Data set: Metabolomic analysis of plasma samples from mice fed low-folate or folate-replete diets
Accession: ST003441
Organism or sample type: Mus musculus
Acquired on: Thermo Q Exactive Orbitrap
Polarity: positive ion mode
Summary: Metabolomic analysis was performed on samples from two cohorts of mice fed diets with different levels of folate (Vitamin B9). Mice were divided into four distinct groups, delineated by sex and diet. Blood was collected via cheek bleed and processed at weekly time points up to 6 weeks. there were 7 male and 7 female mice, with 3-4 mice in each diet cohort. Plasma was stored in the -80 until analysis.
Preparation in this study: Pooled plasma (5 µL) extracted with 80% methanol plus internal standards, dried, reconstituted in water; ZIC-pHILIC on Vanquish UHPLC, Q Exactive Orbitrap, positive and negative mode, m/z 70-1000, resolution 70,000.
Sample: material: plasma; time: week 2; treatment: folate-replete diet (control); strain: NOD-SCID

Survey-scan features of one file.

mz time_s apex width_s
212.175 233 1.7e5 24
92.082 233 1.6e5 10
228.123 233 9.4e4 46
166.123 233 9.4e4 39
74.068 233 8.6e4 15
865.579 233 8.0e4 11
240.142 234 1.5e5 169
212.016 234 1.3e5 7
173.137 234 1.1e5 130
231.134 235 4.4e5 36
714.617 235 9.7e4 39
143.154 235 9.4e4 37
222.080 235 7.8e4 12
792.587 235 7.7e4 8
282.010 237 2.5e5 12
202.017 237 1.6e5 14
156.077 237 1.2e5 85
162.022 237 9.4e4 19
127.075 237 7.6e4 19
92.676 238 1.1e5 19
331.002 238 8.9e4 37
139.112 238 7.3e4 14
137.046 239 3.8e5 18
195.069 239 1.1e5 15
369.351 240 8.8e5 181
212.087 240 4.5e5 63
87.175 240 1.8e5 23
188.071 240 1.1e5 13
870.752 240 1.0e5 67
336.193 240 1.0e5 13
758.496 240 9.8e4 27
87.287 240 8.5e4 13
92.822 240 8.3e4 36
188.165 240 8.2e4 32
689.558 240 7.8e4 8
251.047 240 7.6e4 15
206.081 241 5.0e5 15
873.771 241 2.0e5 119
84.620 241 1.8e5 13
218.082 241 1.1e5 21
830.086 241 1.0e5 26
126.091 241 1.0e5 57
330.100 241 9.9e4 19
195.088 241 9.6e4 46
189.123 241 9.6e4 43
268.104 241 9.0e4 15
666.618 241 8.2e4 5
243.149 241 7.9e4 36
195.138 241 7.5e4 13
74.060 243 2.9e5 88
190.108 243 2.5e5 40
253.093 243 1.5e5 18
120.066 243 1.4e5 18
128.107 243 1.4e5 35
156.102 244 3.7e5 26
92.083 244 1.5e5 15
902.814 244 1.5e5 121
276.180 244 1.3e5 26
838.558 244 1.0e5 38
103.087 245 6.3e5 12
151.098 245 5.9e5 11
111.092 245 4.3e5 19
169.061 245 3.7e5 24
137.082 245 3.6e5 5
122.071 245 3.5e5 13
125.082 245 3.1e5 33
172.072 245 2.6e5 19
87.092 245 2.6e5 11
128.118 245 2.4e5 8
257.981 245 2.0e5 13
178.109 245 1.8e5 17
149.082 245 1.8e5 32
92.602 245 1.3e5 36
152.082 245 1.2e5 106
151.087 245 1.2e5 25
430.380 245 1.1e5 36
142.098 245 1.1e5 26
155.093 245 9.0e4 12
849.770 245 8.5e4 25
255.134 246 2.1e5 39
690.617 246 2.0e5 81
174.113 246 1.3e5 33
173.117 246 1.0e5 92
87.055 246 8.9e4 43
210.113 246 8.1e4 20
197.129 247 8.9e5 23
153.113 247 4.5e5 7
175.098 247 1.1e5 31
155.082 247 9.2e4 45
164.093 247 8.7e4 7
224.092 248 4.5e5 20
261.144 248 3.2e5 33
900.799 248 2.3e5 104
178.086 248 2.1e5 23
182.081 248 1.7e5 25
90.177 248 8.8e4 17
167.101 248 8.4e4 13
170.081 248 8.0e4 24
136.076 250 4.1e5 24
257.113 250 3.4e5 21
